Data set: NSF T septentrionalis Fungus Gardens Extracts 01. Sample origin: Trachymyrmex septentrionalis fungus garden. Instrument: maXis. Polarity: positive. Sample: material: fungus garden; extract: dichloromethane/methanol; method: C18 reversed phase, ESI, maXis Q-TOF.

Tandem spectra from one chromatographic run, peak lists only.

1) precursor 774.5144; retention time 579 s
mz[184.073]=0.45
mz[185.078]=0.08
mz[195.001]=0.03
mz[252.147]=0.03
mz[288.160]=0.05
mz[297.135]=0.02
mz[306.169]=0.03
mz[334.162]=0.05
mz[337.104]=0.02
mz[352.182]=0.03
mz[353.179]=0.02
mz[397.232]=0.02
mz[420.308]=0.02
mz[424.391]=0.02
mz[505.331]=0.03
mz[545.358]=0.02
mz[577.521]=0.02
mz[594.279]=0.02
mz[654.505]=0.02
mz[693.998]=0.09
mz[712.479]=0.02
mz[714.487]=0.15
mz[715.487]=0.05
mz[770.584]=0.03
mz[771.588]=0.04
mz[772.505]=0.12
mz[772.587]=0.03
mz[774.511]=1.00

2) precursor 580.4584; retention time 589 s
mz[186.153]=0.15
mz[190.122]=0.17
mz[198.149]=0.19
mz[216.103]=0.12
mz[218.113]=0.20
mz[231.207]=0.12
mz[236.123]=0.34
mz[264.123]=1.00
mz[265.129]=0.21
mz[281.242]=0.22
mz[307.104]=0.24
mz[308.113]=0.18
mz[309.108]=0.14
mz[321.262]=0.12
mz[341.319]=0.12
mz[364.182]=0.26
mz[365.175]=0.14
mz[420.244]=0.17
mz[471.380]=0.13
mz[497.288]=0.27
mz[514.452]=0.16
mz[538.820]=0.12
mz[544.023]=0.12
mz[548.466]=0.12
mz[549.391]=0.15
mz[578.489]=0.18
mz[578.552]=0.14
mz[580.454]=0.31

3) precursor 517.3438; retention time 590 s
mz[221.076]=0.03
mz[230.148]=0.03
mz[251.044]=0.15
mz[251.081]=0.06
mz[252.048]=0.08
mz[253.056]=0.05
mz[269.051]=0.03
mz[307.109]=0.55
mz[308.115]=0.07
mz[363.171]=1.00
mz[364.173]=0.22
mz[419.239]=0.05
mz[420.240]=0.03
mz[498.401]=0.03
mz[515.371]=0.04
mz[515.417]=0.04

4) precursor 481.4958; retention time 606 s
mz[170.995]=0.11
mz[197.009]=0.08
mz[197.195]=0.12
mz[217.051]=0.19
mz[226.218]=0.10
mz[247.212]=0.14
mz[267.197]=0.08
mz[276.097]=0.10
mz[284.237]=0.09
mz[305.336]=0.17
mz[322.141]=0.05
mz[367.367]=0.12
mz[380.335]=0.11
mz[383.763]=0.05
mz[396.420]=1.00
mz[397.424]=0.31
mz[398.421]=0.09
mz[427.343]=0.10
mz[443.462]=0.08
mz[478.495]=0.48
mz[479.266]=0.06
mz[479.381]=0.12
mz[479.505]=0.22

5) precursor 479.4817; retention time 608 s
mz[187.027]=0.11
mz[189.017]=0.09
mz[195.115]=0.08
mz[211.143]=0.09
mz[217.118]=0.13
mz[219.028]=0.10
mz[223.066]=0.09
mz[233.073]=0.13
mz[251.131]=0.11
mz[263.276]=0.09
mz[269.220]=0.10
mz[289.214]=0.10
mz[303.298]=0.14
mz[316.946]=0.08
mz[321.311]=0.08
mz[329.244]=0.08
mz[340.181]=0.08
mz[359.027]=0.09
mz[396.420]=1.00
mz[397.428]=0.40
mz[398.417]=0.11
mz[399.361]=0.13
mz[425.164]=0.10
mz[443.460]=0.10
mz[444.469]=0.10
mz[450.347]=0.11
mz[477.222]=0.08
mz[477.330]=0.10

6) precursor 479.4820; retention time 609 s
mz[193.198]=0.14
mz[201.032]=0.15
mz[203.115]=0.09
mz[207.205]=0.11
mz[208.108]=0.12
mz[217.049]=0.17
mz[219.216]=0.09
mz[227.113]=0.15
mz[245.197]=0.09
mz[261.262]=0.11
mz[279.319]=0.14
mz[293.281]=0.10
mz[294.284]=0.10
mz[308.306]=0.10
mz[321.313]=0.12
mz[340.225]=0.09
mz[346.349]=0.11
mz[353.294]=0.10
mz[359.367]=0.10
mz[373.379]=0.12
mz[396.422]=1.00
mz[397.435]=0.36
mz[398.425]=0.15
mz[443.456]=0.56
mz[445.455]=0.11
mz[461.467]=0.16
mz[477.388]=0.15
mz[477.418]=0.12

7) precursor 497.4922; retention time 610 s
mz[177.165]=0.16
mz[187.037]=0.26
mz[189.090]=0.14
mz[189.166]=0.15
mz[192.185]=0.10
mz[199.115]=0.09
mz[201.044]=0.12
mz[205.120]=0.13
mz[217.121]=0.13
mz[235.129]=0.12
mz[277.288]=0.09
mz[289.285]=0.25
mz[293.289]=0.10
mz[303.302]=0.13
mz[304.306]=0.13
mz[308.264]=0.12
mz[331.336]=0.17
mz[335.227]=0.11
mz[347.366]=0.09
mz[349.335]=0.10
mz[359.369]=0.13
mz[373.373]=0.20
mz[432.350]=0.20
mz[443.463]=1.00
mz[444.470]=0.19
mz[445.310]=0.11
mz[462.470]=0.11
mz[471.400]=0.14

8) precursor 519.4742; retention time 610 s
mz[195.065]=0.08
mz[203.106]=0.17
mz[263.992]=0.06
mz[300.066]=0.08
mz[337.172]=0.07
mz[406.425]=0.06
mz[407.314]=0.06
mz[414.354]=0.08
mz[417.212]=0.04
mz[437.347]=0.05
mz[440.762]=0.07
mz[456.383]=0.09
mz[461.376]=0.06
mz[463.291]=0.09
mz[472.379]=0.04
mz[481.363]=0.05
mz[482.472]=0.06
mz[483.466]=0.09
mz[485.485]=0.03
mz[486.321]=0.06
mz[486.466]=0.07
mz[488.475]=0.05
mz[503.485]=0.08
mz[504.372]=0.09
mz[517.253]=0.06
mz[517.418]=0.11
mz[517.445]=0.17
mz[519.472]=1.00

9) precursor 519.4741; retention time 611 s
mz[188.105]=0.08
mz[189.128]=0.10
mz[205.041]=0.08
mz[215.071]=0.04
mz[228.188]=0.10
mz[240.093]=0.09
mz[251.104]=0.09
mz[255.209]=0.07
mz[263.221]=0.06
mz[311.297]=0.09
mz[337.095]=0.07
mz[344.964]=0.06
mz[351.295]=0.09
mz[358.168]=0.14
mz[391.211]=0.05
mz[431.345]=0.09
mz[456.409]=0.09
mz[457.451]=0.06
mz[460.477]=0.07
mz[474.418]=0.09
mz[481.364]=0.07
mz[486.463]=0.07
mz[499.077]=0.04
mz[507.169]=0.06
mz[517.421]=0.06
mz[517.458]=0.09
mz[517.535]=0.07
mz[519.476]=1.00

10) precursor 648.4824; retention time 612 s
mz[190.123]=0.22
mz[232.216]=0.20
mz[237.221]=0.24
mz[276.161]=0.27
mz[286.143]=0.53
mz[304.155]=0.68
mz[322.164]=0.70
mz[350.149]=0.38
mz[351.295]=1.00
mz[352.291]=0.54
mz[365.323]=0.23
mz[369.311]=0.92
mz[371.324]=0.20
mz[377.307]=0.27
mz[378.226]=0.55
mz[387.320]=0.44
mz[397.342]=0.27
mz[416.272]=0.20
mz[434.278]=0.27
mz[435.299]=0.41
mz[490.347]=0.26
mz[518.353]=0.27
mz[519.371]=0.27
mz[525.470]=0.20
mz[632.509]=0.20
mz[645.459]=0.33
mz[646.464]=0.29
mz[646.629]=0.26

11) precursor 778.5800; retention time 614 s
mz[184.074]=0.34
mz[187.145]=0.02
mz[262.228]=0.01
mz[266.253]=0.01
mz[271.166]=0.01
mz[283.263]=0.04
mz[284.267]=0.02
mz[297.078]=0.01
mz[329.216]=0.01
mz[339.281]=0.01
mz[357.077]=0.02
mz[480.336]=0.01
mz[518.329]=0.01
mz[525.696]=0.01
mz[616.536]=0.01
mz[625.501]=0.01
mz[637.459]=0.01
mz[693.992]=0.06
mz[695.007]=0.02
mz[735.574]=0.01
mz[775.525]=0.03
mz[776.526]=0.01
mz[778.579]=1.00

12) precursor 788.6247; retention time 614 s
mz[184.073]=0.32
mz[186.082]=0.08
mz[189.089]=0.07
mz[230.156]=0.08
mz[246.162]=0.08
mz[262.257]=0.31
mz[280.267]=0.21
mz[281.262]=0.09
mz[298.273]=0.10
mz[317.286]=0.09
mz[328.321]=0.23
mz[354.331]=0.07
mz[363.241]=0.07
mz[423.229]=0.07
mz[572.548]=0.09
mz[578.543]=0.08
mz[590.547]=0.09
mz[591.556]=0.12
mz[608.560]=1.00
mz[609.569]=0.44
mz[610.557]=0.10
mz[610.590]=0.07
mz[626.568]=0.30
mz[628.764]=0.09
mz[785.550]=0.07
mz[785.629]=0.08
mz[785.665]=0.07
mz[786.503]=0.11

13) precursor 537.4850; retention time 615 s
mz[175.120]=0.06
mz[186.946]=0.08
mz[195.118]=0.07
mz[206.187]=0.09
mz[226.036]=0.07
mz[234.219]=0.22
mz[243.150]=0.06
mz[267.050]=0.07
mz[281.306]=0.09
mz[282.277]=0.09
mz[283.159]=0.05
mz[340.969]=0.11
mz[372.056]=0.03
mz[402.360]=0.03
mz[404.198]=0.04
mz[460.433]=0.08
mz[461.363]=0.05
mz[477.418]=0.08
mz[485.728]=0.03
mz[502.555]=0.05
mz[505.330]=0.05
mz[505.461]=0.05
mz[521.502]=0.05
mz[534.473]=0.08
mz[534.501]=0.09
mz[535.274]=0.05
mz[535.407]=0.06
mz[537.481]=1.00

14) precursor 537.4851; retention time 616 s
mz[187.008]=0.12
mz[189.121]=0.08
mz[205.121]=0.09
mz[206.184]=0.08
mz[219.211]=0.09
mz[253.039]=0.07
mz[260.012]=0.07
mz[265.206]=0.09
mz[281.296]=0.09
mz[282.115]=0.09
mz[282.283]=0.27
mz[283.162]=0.12
mz[285.185]=0.08
mz[293.277]=0.09
mz[294.291]=0.08
mz[297.177]=0.06
mz[311.173]=0.08
mz[388.240]=0.14
mz[422.253]=0.08
mz[459.433]=0.06
mz[489.441]=0.06
mz[505.450]=0.08
mz[506.450]=0.07
mz[517.437]=0.08
mz[520.328]=0.07
mz[534.516]=0.16
mz[535.415]=0.06
mz[537.488]=1.00

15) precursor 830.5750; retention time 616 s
mz[185.992]=0.03
mz[229.104]=0.03
mz[259.151]=0.03
mz[295.115]=0.04
mz[297.136]=0.03
mz[334.162]=0.08
mz[335.169]=0.05
mz[339.146]=0.05
mz[391.212]=0.03
mz[453.218]=0.05
mz[468.288]=0.04
mz[546.428]=0.04
mz[579.357]=0.08
mz[596.456]=0.03
mz[650.579]=0.04
mz[651.570]=0.04
mz[658.432]=0.05
mz[705.497]=0.20
mz[706.498]=0.10
mz[707.523]=0.05
mz[770.553]=0.10
mz[771.571]=0.04
mz[772.554]=0.04
mz[827.575]=0.03
mz[827.740]=0.03
mz[828.127]=0.03
mz[828.560]=0.13
mz[830.573]=1.00

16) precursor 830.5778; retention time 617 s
mz[235.129]=0.02
mz[244.169]=0.03
mz[290.184]=0.02
mz[293.103]=0.03
mz[295.115]=0.04
mz[297.133]=0.04
mz[332.144]=0.03
mz[334.163]=0.05
mz[335.170]=0.03
mz[353.185]=0.03
mz[463.322]=0.03
mz[579.359]=0.11
mz[599.499]=0.03
mz[650.569]=0.05
mz[705.506]=0.16
mz[706.508]=0.04
mz[707.499]=0.03
mz[718.445]=0.02
mz[743.992]=0.03
mz[770.556]=0.17
mz[771.549]=0.09
mz[772.565]=0.02
mz[775.524]=0.04
mz[827.688]=0.03
mz[828.553]=0.08
mz[828.606]=0.03
mz[828.697]=0.03
mz[830.574]=1.00

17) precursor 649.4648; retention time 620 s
mz[187.153]=0.03
mz[195.062]=0.06
mz[213.077]=0.17
mz[214.082]=0.03
mz[231.100]=0.03
mz[237.216]=0.03
mz[294.137]=0.05
mz[305.298]=0.04
mz[333.292]=0.06
mz[351.300]=0.17
mz[352.290]=0.09
mz[369.307]=0.15
mz[377.324]=0.04
mz[393.353]=0.03
mz[395.324]=0.06
mz[397.344]=0.05
mz[423.207]=0.07
mz[477.316]=0.09
mz[535.325]=0.19
mz[536.321]=0.10
mz[537.338]=0.13
mz[538.346]=0.08
mz[589.443]=0.21
mz[590.437]=0.04
mz[646.605]=0.04
mz[647.449]=0.52
mz[647.635]=0.04
mz[649.465]=1.00

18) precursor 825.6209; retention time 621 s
mz[199.111]=0.08
mz[242.149]=0.10
mz[243.159]=0.13
mz[263.126]=0.07
mz[288.161]=0.34
mz[306.170]=0.29
mz[307.170]=0.09
mz[309.283]=0.07
mz[313.284]=0.07
mz[334.166]=1.00
mz[335.171]=0.30
mz[350.155]=0.07
mz[350.189]=0.08
mz[352.175]=0.61
mz[353.179]=0.12
mz[371.153]=0.08
mz[391.297]=0.08
mz[464.304]=0.09
mz[471.302]=0.10
mz[569.434]=0.15
mz[599.495]=0.10
mz[728.369]=0.08
mz[765.570]=0.07
mz[766.583]=0.13
mz[822.023]=0.08
mz[823.551]=0.09
mz[823.600]=0.10
mz[823.632]=0.10

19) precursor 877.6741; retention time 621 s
mz[187.150]=0.01
mz[189.171]=0.01
mz[217.154]=0.02
mz[291.269]=0.01
mz[309.180]=0.01
mz[309.278]=0.25
mz[310.284]=0.15
mz[310.339]=0.01
mz[311.288]=0.05
mz[411.247]=0.01
mz[456.381]=0.01
mz[533.256]=0.03
mz[534.254]=0.09
mz[535.260]=0.05
mz[536.259]=0.01
mz[592.277]=0.03
mz[593.270]=0.07
mz[594.275]=0.15
mz[595.279]=0.18
mz[596.292]=0.03
mz[597.292]=0.02
mz[872.564]=0.02
mz[873.579]=0.28
mz[873.677]=0.02
mz[874.583]=0.20
mz[875.597]=0.05
mz[875.725]=0.01
mz[877.672]=1.00

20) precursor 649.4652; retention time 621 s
mz[195.068]=0.08
mz[213.077]=0.26
mz[214.079]=0.04
mz[231.098]=0.03
mz[261.223]=0.03
mz[278.259]=0.03
mz[309.283]=0.03
mz[351.301]=0.10
mz[352.282]=0.07
mz[352.309]=0.04
mz[353.281]=0.05
mz[369.317]=0.08
mz[371.328]=0.05
mz[377.317]=0.05
mz[378.299]=0.04
mz[395.329]=0.04
mz[423.205]=0.03
mz[477.313]=0.06
mz[535.323]=0.12
mz[536.329]=0.04
mz[537.342]=0.11
mz[538.346]=0.07
mz[589.443]=0.24
mz[590.454]=0.05
mz[591.456]=0.03
mz[646.638]=0.04
mz[647.454]=0.31
mz[649.465]=1.00

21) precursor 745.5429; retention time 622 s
mz[187.147]=0.04
mz[208.203]=0.08
mz[226.214]=0.05
mz[251.091]=0.09
mz[253.105]=0.05
mz[264.267]=0.05
mz[280.153]=0.07
mz[290.133]=0.05
mz[306.140]=0.05
mz[308.150]=0.29
mz[309.152]=0.09
mz[321.094]=0.04
mz[546.521]=0.09
mz[572.391]=0.28
mz[573.388]=0.04
mz[600.517]=0.09
mz[601.521]=0.06
mz[603.530]=0.06
mz[604.544]=0.05
mz[632.415]=0.19
mz[633.419]=0.07
mz[634.408]=0.05
mz[684.517]=0.37
mz[685.521]=0.15
mz[688.508]=0.08
mz[742.525]=0.17
mz[743.525]=0.17
mz[745.542]=1.00

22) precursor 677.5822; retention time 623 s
mz[191.164]=0.10
mz[205.198]=0.16
mz[207.123]=0.11
mz[229.151]=0.10
mz[340.289]=0.12
mz[349.287]=0.52
mz[350.278]=0.20
mz[367.295]=0.47
mz[368.273]=0.42
mz[377.315]=0.41
mz[378.324]=0.18
mz[379.302]=0.10
mz[385.305]=1.00
mz[386.291]=0.32
mz[393.336]=0.14
mz[395.327]=0.43
mz[396.338]=0.11
mz[397.235]=0.10
mz[397.339]=0.17
mz[403.314]=0.68
mz[411.365]=0.13
mz[545.374]=0.11
mz[565.355]=0.11
mz[646.553]=0.10
mz[664.552]=0.16
mz[674.644]=0.11
mz[675.485]=0.13
mz[675.541]=0.26

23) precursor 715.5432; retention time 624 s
mz[173.129]=0.20
mz[174.100]=0.15
mz[189.125]=0.16
mz[199.094]=0.13
mz[217.196]=0.12
mz[225.092]=0.44
mz[227.106]=0.18
mz[245.158]=0.13
mz[251.119]=0.13
mz[252.109]=0.13
mz[279.242]=0.13
mz[294.160]=0.14
mz[327.163]=0.13
mz[329.161]=0.12
mz[371.094]=0.12
mz[375.213]=0.12
mz[497.279]=0.27
mz[516.470]=0.13
mz[557.245]=0.15
mz[563.532]=0.13
mz[573.487]=0.53
mz[574.495]=0.20
mz[575.497]=0.24
mz[577.526]=0.58
mz[580.293]=0.15
mz[712.596]=0.12
mz[713.465]=1.00
mz[713.579]=0.20

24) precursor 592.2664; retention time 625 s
mz[219.211]=0.14
mz[252.193]=0.12
mz[277.213]=0.22
mz[295.224]=0.22
mz[295.274]=0.11
mz[299.060]=0.14
mz[309.328]=0.18
mz[311.326]=0.12
mz[336.290]=0.14
mz[336.329]=0.21
mz[359.248]=0.12
mz[485.237]=0.15
mz[486.206]=0.20
mz[531.239]=0.18
mz[532.245]=0.22
mz[534.267]=0.11
mz[559.232]=0.61
mz[560.236]=0.13
mz[561.255]=0.14
mz[562.265]=0.13
mz[575.249]=0.17
mz[576.255]=0.62
mz[576.755]=0.53
mz[577.251]=0.12
mz[589.430]=0.25
mz[589.481]=0.15
mz[590.484]=0.21
mz[592.266]=1.00

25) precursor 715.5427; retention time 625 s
mz[171.113]=0.23
mz[224.090]=0.19
mz[225.088]=0.66
mz[227.101]=0.47
mz[237.107]=0.19
mz[263.138]=0.21
mz[277.167]=0.20
mz[304.265]=0.25
mz[319.161]=0.18
mz[326.109]=0.23
mz[327.232]=0.19
mz[359.218]=0.23
mz[419.232]=0.20
mz[423.334]=0.25
mz[432.291]=0.21
mz[497.296]=0.22
mz[511.541]=0.21
mz[545.395]=0.18
mz[573.494]=0.65
mz[574.482]=0.48
mz[576.506]=0.21
mz[577.523]=0.75
mz[578.535]=0.32
mz[601.505]=0.18
mz[712.390]=0.19
mz[712.473]=0.26
mz[713.471]=1.00
mz[713.563]=0.34

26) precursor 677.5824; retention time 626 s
mz[224.233]=0.10
mz[235.207]=0.12
mz[269.226]=0.11
mz[290.224]=0.09
mz[321.312]=0.12
mz[331.278]=0.09
mz[339.301]=0.21
mz[349.281]=0.22
mz[359.308]=0.21
mz[367.302]=0.26
mz[368.276]=0.17
mz[377.315]=0.26
mz[378.300]=0.30
mz[385.308]=1.00
mz[395.332]=0.36
mz[396.332]=0.09
mz[397.345]=0.13
mz[403.323]=0.51
mz[411.369]=0.18
mz[413.331]=0.09
mz[449.299]=0.09
mz[514.268]=0.12
mz[552.330]=0.10
mz[565.341]=0.14
mz[663.569]=0.22
mz[675.523]=0.11
mz[675.566]=0.11
mz[675.633]=0.11

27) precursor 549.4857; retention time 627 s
mz[179.098]=0.06
mz[191.182]=0.06
mz[209.985]=0.04
mz[210.088]=0.06
mz[215.180]=0.08
mz[229.193]=0.05
mz[230.204]=0.06
mz[237.217]=0.04
mz[240.266]=0.07
mz[251.174]=0.06
mz[261.103]=0.05
mz[263.164]=0.05
mz[282.280]=0.08
mz[293.104]=0.04
mz[294.157]=0.04
mz[295.241]=0.09
mz[372.964]=0.04
mz[443.000]=0.04
mz[453.936]=0.05
mz[488.479]=0.05
mz[507.854]=0.06
mz[513.419]=0.14
mz[523.937]=0.06
mz[529.421]=0.05
mz[546.483]=0.07
mz[546.591]=0.04
mz[547.466]=0.12
mz[549.484]=1.00

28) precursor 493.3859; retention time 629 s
mz[175.120]=0.04
mz[193.173]=0.04
mz[247.244]=0.03
mz[269.133]=0.24
mz[279.151]=0.03
mz[313.023]=0.03
mz[313.167]=0.04
mz[325.297]=0.04
mz[381.260]=1.00
mz[382.263]=0.14
mz[443.334]=0.03
mz[448.153]=0.03
mz[472.412]=0.03
mz[490.303]=0.03
mz[493.389]=0.60

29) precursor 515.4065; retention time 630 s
mz[483.379]=0.99
mz[484.383]=0.28
mz[515.406]=1.00

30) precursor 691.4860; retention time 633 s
mz[184.117]=0.12
mz[239.179]=0.12
mz[241.080]=0.14
mz[267.205]=0.15
mz[274.850]=0.13
mz[292.124]=0.12
mz[308.107]=0.11
mz[328.069]=0.11
mz[380.267]=0.12
mz[415.271]=0.12
mz[431.378]=0.11
mz[440.202]=0.17
mz[442.406]=0.11
mz[453.221]=0.30
mz[454.222]=0.22
mz[549.480]=0.11
mz[565.351]=1.00
mz[566.347]=0.18
mz[575.496]=0.24
mz[579.367]=0.36
mz[580.359]=0.20
mz[633.512]=0.12
mz[646.536]=0.12
mz[654.443]=0.12
mz[655.437]=0.14
mz[657.468]=0.13
mz[687.541]=0.12
mz[689.532]=0.29
